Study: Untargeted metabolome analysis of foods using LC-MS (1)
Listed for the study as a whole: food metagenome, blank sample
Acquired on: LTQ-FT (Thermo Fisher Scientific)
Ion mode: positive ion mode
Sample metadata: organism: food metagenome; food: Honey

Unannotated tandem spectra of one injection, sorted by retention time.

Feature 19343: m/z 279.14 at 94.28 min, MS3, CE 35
         m/z      Abund %
     82.8018            3
     94.9882            9
     99.2348            3
    108.9775            6
    121.1236            3
    123.1927            7
    131.0911            3
    132.8806            2
    135.0225            3
    137.0386           10
    146.8177            4
    148.9130            2
    151.2362            4
    153.1612            2
    160.9975            7
    163.0270            5
    169.0133           10
    173.0882           10
    175.1306           12
    177.1740            2
    182.8922           18
    191.1635            6
    203.1686           46
    217.4140            2
    218.9825            4
    221.1795          100
    233.4352            2
    235.1697            2
    237.3928           36
    243.3198           22
    261.3276           56

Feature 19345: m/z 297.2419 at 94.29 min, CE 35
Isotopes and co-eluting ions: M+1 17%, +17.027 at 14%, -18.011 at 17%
         m/z      Abund %
    115.1026            2
    124.9706            4
    139.0869            4
    139.9449            4
    148.9585            2
    153.1430            8
    169.0465            4
    178.8496            6
    182.9105            2
    196.9782           18
    211.0146            3
    239.2793            8
    241.0968            1
    255.2453            2
    279.1553          100

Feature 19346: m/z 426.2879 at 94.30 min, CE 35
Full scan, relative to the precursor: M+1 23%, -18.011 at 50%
         m/z      Abund %
    135.0164            5
    138.9386           12
    181.1913            2
    195.1315            2
    198.9683            5
    200.1440           14
    209.2661            2
    213.1289            3
    215.8928            4
    217.0771            3
    243.1290            6
    246.2775            5
    264.2232            5
    272.1767            7
    281.2863           23
    309.1630            4
    312.1258            9
    314.2268            7
    330.1708            7
    337.3156           19
    339.2535           24
    352.2015            7
    357.0164           12
    359.3168           20
    372.6892           10
    378.2617           13
    380.2497           11
    381.2097            5
    382.3616           26
    387.8091            5
    389.8990           31
    396.2086            5
    398.4200           13
    402.9831            3
    408.3098          100
    409.2109           16

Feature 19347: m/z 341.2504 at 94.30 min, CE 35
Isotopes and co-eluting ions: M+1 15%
         m/z      Abund %
    100.8871            1
    136.9044            1
    146.9538            2
    151.0946            2
    156.9569            1
    161.0698            1
    176.8821            2
    183.0396            1
    189.1327            1
    195.1405            1
    199.2252            1
    210.1191            1
    247.0640            5
    249.1717            5
    255.2111            2
    271.2740            1
    289.7813            3
    297.2425            2
    307.1893            5
    324.0920            3
    325.2543          100
    326.2043            4

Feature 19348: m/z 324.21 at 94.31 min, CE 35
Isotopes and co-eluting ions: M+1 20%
         m/z      Abund %
    212.1628            3
    268.1063          100
    288.8745            1
    306.2225            2
    307.0966            1

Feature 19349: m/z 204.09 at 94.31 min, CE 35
         m/z      Abund %
     95.9153           19
     96.9846            6
    113.9908           78
    121.9761            2
    126.0374           33
    126.8985            2
    137.9813           33
    143.9520           26
    145.0090            3
    149.9565           10
    156.0615           25
    162.1511            2
    162.8415            1
    167.9720          100
    174.1672            1
    186.0648           38

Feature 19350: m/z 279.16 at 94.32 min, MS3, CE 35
         m/z      Abund %
     81.0297            8
     91.0056            5
     95.0847           10
     97.0095           20
    105.0603           13
    109.1428           16
    111.0623            8
    118.9966            9
    121.0864           16
    122.8116            4
    132.9680            6
    135.2150           10
    137.0623           37
    147.0594            3
    151.1190           19
    155.0703           16
    163.0818           12
    169.0571           30
    177.3612            8
    180.9270            7
    182.5145           23
    183.2242           12
    187.0988            7
    193.3632            9
    194.9996            3
    196.6985            6
    203.2622           50
    207.1847            3
    217.3926            6
    221.1302          100
    221.7743           16
    235.0968           25
    237.3839           49
    243.2810           26
    247.2312            5
    261.2250           42

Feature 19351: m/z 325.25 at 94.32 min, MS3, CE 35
         m/z      Abund %
     95.0173            3
     99.1281            2
    122.0494            2
    130.9224            4
    135.2723            3
    136.9960            3
    138.7116            3
    168.5576            3
    170.8936            6
    181.0521            1
    183.1580            1
    184.9424            4
    213.3061            2
    222.9841            4
    231.1348            3
    247.1971           15
    249.2628           10
    265.6104            7
    269.2661            2
    271.2309            3
    289.5458            3
    295.3842            2
    298.1048            3
    307.2853          100
    323.0667            2

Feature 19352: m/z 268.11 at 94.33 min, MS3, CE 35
         m/z      Abund %
    149.0457            2
    156.0432            1
    184.1143            3
    212.1163          100
    224.2579            1
    252.2225           16

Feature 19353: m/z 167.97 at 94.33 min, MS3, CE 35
         m/z      Abund %
    109.8127           95
    122.0840           12
    125.4754           28
    126.0944           68
    127.2124            5
    138.0282           35
    149.9796          100

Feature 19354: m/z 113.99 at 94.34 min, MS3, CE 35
         m/z      Abund %
     95.9218          100

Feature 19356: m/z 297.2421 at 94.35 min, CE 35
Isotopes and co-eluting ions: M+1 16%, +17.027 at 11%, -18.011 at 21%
         m/z      Abund %
    135.0387            1
    139.0585            3
    153.0255            2
    183.1393            2
    197.1399            4
    211.0932            1
    213.0138            1
    221.2079            3
    225.1565            3
    237.1099            2
    239.2447           14
    243.2120            1
    253.1233            2
    255.2227            1
    261.2231            6
    279.1671          100
    294.9047            1

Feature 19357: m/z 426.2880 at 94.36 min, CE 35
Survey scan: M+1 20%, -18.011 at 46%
         m/z      Abund %
    147.0262           14
    161.1400           14
    180.8880           19
    202.8246           45
    215.2022           15
    233.0648           26
    239.1996           17
    245.2929           35
    253.8770            6
    262.1003            9
    264.2990           13
    270.0887            9
    274.2873            7
    280.7097            7
    299.0815            4
    328.7790           28
    330.2112            8
    333.1442           10
    336.2582            9
    351.9885           10
    354.2273           17
    356.7809           19
    357.3916            7
    358.4348           19
    365.2553           16
    366.3468           31
    372.7328            7
    380.3206           11
    390.8918           30
    399.1976           39
    407.9594          100
    409.3664           11
    411.0455           11
    423.4577           17

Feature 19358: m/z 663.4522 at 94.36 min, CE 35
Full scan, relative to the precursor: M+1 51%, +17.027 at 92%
         m/z      Abund %
    396.6835            1
    440.9960            1
    495.3898           10
    551.2860           51
    607.3604          100

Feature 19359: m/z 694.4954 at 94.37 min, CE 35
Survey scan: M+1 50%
         m/z      Abund %
    607.2843            5
    663.4426          100
    676.2796            1
    677.4201            1

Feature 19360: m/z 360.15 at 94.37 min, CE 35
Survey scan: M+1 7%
         m/z      Abund %
    127.1088            1
    140.8419            2
    162.8332            6
    165.0684            8
    167.1174            3
    181.1995            2
    186.8977            2
    201.1386            2
    210.7920            4
    251.2549           11
    252.2456           15
    253.1111            2
    259.1044            3
    265.3063           19
    285.2576            1
    287.0854            3
    288.7560            4
    305.9901            1
    324.9218          100
    341.4085           42
    342.2784           44
    343.0413            5

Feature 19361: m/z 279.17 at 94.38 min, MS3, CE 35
         m/z      Abund %
     80.9883           16
     93.0111           10
     94.9279            6
     96.9521           26
    112.8599            2
    123.1517           12
    132.8637            9
    137.0631           28
    145.0625            9
    147.0060           11
    148.9600           22
    154.9615            3
    161.2247           15
    165.1179            4
    167.2573            8
    169.0217           15
    179.1035            5
    181.0760            3
    182.9435           37
    187.2130            9
    189.5151            9
    197.4041            8
    201.4122           14
    203.1484           61
    205.7538            3
    219.3578           10
    221.1643           64
    233.3750            4
    234.4248            4
    237.2681          100
    243.3675           37
    261.2878           93

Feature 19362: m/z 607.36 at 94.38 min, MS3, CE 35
         m/z      Abund %
    495.3200           44
    551.2949          100

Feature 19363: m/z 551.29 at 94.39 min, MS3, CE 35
         m/z      Abund %
    376.4199            5
    390.0302            1
    439.5159            5
    495.3861          100

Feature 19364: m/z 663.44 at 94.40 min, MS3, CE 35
         m/z      Abund %
    495.3267            5
    551.4092           38
    607.3965          100

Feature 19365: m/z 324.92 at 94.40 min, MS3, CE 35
         m/z      Abund %
    244.3303          100

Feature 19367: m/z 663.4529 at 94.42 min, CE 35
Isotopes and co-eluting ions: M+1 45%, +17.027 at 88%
         m/z      Abund %
    269.1801            2
    495.2979            4
    545.3706            2
    551.3970           47
    587.1524            1
    607.3995          100
    617.9688            2
    645.7649            3

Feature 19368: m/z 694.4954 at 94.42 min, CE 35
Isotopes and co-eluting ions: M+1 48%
         m/z      Abund %
    413.1694            1
    607.2969           10
    652.9216            1
    663.3727          100
    664.0404            1

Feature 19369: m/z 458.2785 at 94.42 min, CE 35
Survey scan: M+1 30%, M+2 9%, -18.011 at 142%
         m/z      Abund %
    201.1642           12
    246.0206           59
    325.1816           19
    333.2163           68
    350.1866          100
    357.9667           14
    370.1783           23
    389.0153           19
    391.4715           16
    399.3316           42
    407.9924           46
    409.1426           11
    410.1941           61
    412.3569           31
    421.2793           87
    422.4366           42
    427.2383           46
    439.4039           45
    440.2731          100

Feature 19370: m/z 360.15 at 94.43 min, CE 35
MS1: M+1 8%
         m/z      Abund %
    121.0919            1
    132.9916            2
    135.0400            2
    144.8412            1
    159.1641            1
    177.1805            2
    180.0139            3
    198.1581            2
    211.1574            3
    221.1908            2
    240.1411            2
    247.2012            3
    248.3144            3
    251.2441           29
    252.1712           18
    255.2990            2
    261.0240            2
    265.2321           17
    266.2802           12
    269.0412            2
    275.2186            3
    276.3255            1
    288.9879            4
    293.2066            9
    297.2917            1
    304.3245            7
    305.8790            2
    311.3180            1
    315.1226            4
    323.3377            2
    324.3938            8
    325.0438           91
    329.0291            1
    341.2494          100
    342.1841           92
    343.2334            5

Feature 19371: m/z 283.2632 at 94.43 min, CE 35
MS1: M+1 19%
         m/z      Abund %
     83.0102            2
     95.0147            6
     96.8769            5
    100.8928            8
    107.0760            3
    109.0491           10
    114.9070            2
    121.0293            3
    123.0720            4
    135.0455           21
    137.0712            5
    140.8438            7
    143.0643            3
    149.1436           12
    151.0741            6
    153.1085            3
    155.0976            5
    157.0161            5
    163.0650            6
    165.1536            8
    169.0106            2
    182.9801            5
    184.9222            6
    189.1780            3
    191.1900            3
    193.0011            5
    207.1640            3
    211.0097            4
    213.2038            2
    224.9615            9
    241.0063            9
    242.2144            4
    265.2071          100
    266.7329            8
    272.0141            2
    273.7675            3

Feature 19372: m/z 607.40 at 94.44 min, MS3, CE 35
         m/z      Abund %
    495.3706           31
    551.3359          100

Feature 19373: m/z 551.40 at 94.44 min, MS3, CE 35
         m/z      Abund %
    439.2931            2
    495.3004          100

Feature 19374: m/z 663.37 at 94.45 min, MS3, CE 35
         m/z      Abund %
    495.3998            5
    551.3007           50
    607.3954          100

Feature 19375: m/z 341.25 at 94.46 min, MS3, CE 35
         m/z      Abund %
    159.1291           92
    173.1485           19
    187.1176           86
    233.5040           60
    323.5083          100

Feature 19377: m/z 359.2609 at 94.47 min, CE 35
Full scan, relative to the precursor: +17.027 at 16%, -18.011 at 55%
         m/z      Abund %
    132.9998            2
    135.0453            2
    149.1168            1
    189.0775            1
    191.0581            1
    233.2321            2
    247.3038            5
    251.2349           33
    265.2839           12
    315.3844            3
    341.2619          100
    342.2017            1
    350.4005            2

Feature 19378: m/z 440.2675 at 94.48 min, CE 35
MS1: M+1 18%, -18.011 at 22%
         m/z      Abund %
    153.1730            7
    157.1095           16
    179.1023           17
    184.9266            6
    189.0927           14
    215.0437           10
    231.2842           12
    261.3161           24
    273.1082            8
    277.0009           48
    296.2763           10
    310.1899            9
    335.2744           20
    351.0147            4
    353.2370           23
    356.9399           17
    381.3423            9
    386.9423           39
    391.3756           22
    394.2279            5
    409.3594            4
    421.4229           15
    422.3177          100

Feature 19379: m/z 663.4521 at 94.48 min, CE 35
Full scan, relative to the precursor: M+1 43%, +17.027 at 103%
         m/z      Abund %
    495.4092           11
    545.5180            1
    551.3026           44
    605.7310            1
    607.4240          100

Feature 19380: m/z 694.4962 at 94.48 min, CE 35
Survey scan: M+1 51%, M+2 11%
         m/z      Abund %
    532.6810            1
    607.4326            5
    663.3718          100

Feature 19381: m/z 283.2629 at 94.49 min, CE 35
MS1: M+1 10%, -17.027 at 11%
         m/z      Abund %
     84.8854            2
     87.0705            2
     92.9195            6
     94.9779            6
    101.0197            3
    108.9375            6
    111.0847            3
    115.1491            1
    121.1458            6
    123.1427            4
    135.1772            3
    137.1237            4
    139.0251            3
    148.9673           14
    163.0129            7
    165.0772           14
    181.0533            2
    185.1834            1
    193.2118            1
    198.8617            5
    205.1349            2
    208.9754            2
    211.0814            1
    212.9796            3
    217.2658            3
    222.7885            1
    225.2338           20
    227.2671            2
    229.1082            4
    233.0660            3
    237.1792            2
    239.2603            7
    253.0852            2
    254.7584            1
    265.2800          100

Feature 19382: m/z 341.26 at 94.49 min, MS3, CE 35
         m/z      Abund %
    121.1109           11
    134.7609           16
    144.9541           11
    145.9338           16
    148.9905           27
    159.2166           33
    162.9756            6
    173.1596           32
    187.4806           16
    214.9850           22
    226.8751           10
    229.2315           27
    233.2133           92
    247.4495           34
    251.3470          100
    257.1641           10
    259.2542           19
    267.3967           15
    323.2955           61

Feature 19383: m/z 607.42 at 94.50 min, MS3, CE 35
         m/z      Abund %
    495.3268           39
    550.7512            9
    551.4322          100

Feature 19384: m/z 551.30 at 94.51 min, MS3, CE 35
         m/z      Abund %
    439.1231            2
    495.4090          100

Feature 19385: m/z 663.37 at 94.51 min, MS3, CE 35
         m/z      Abund %
    495.5750            4
    551.3198           44
    607.4416          100

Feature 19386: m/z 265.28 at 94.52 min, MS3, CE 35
         m/z      Abund %
     79.0396           17
     94.8759            6
    111.0826           32
    124.8705            4
    135.0950           37
    149.1070            7
    163.2342           25
    165.2317            8
    176.8961            7
    195.3227            3
    221.1655           20
    223.0753           11
    233.1572            5
    237.1984           11
    247.1503          100
    247.7869           30
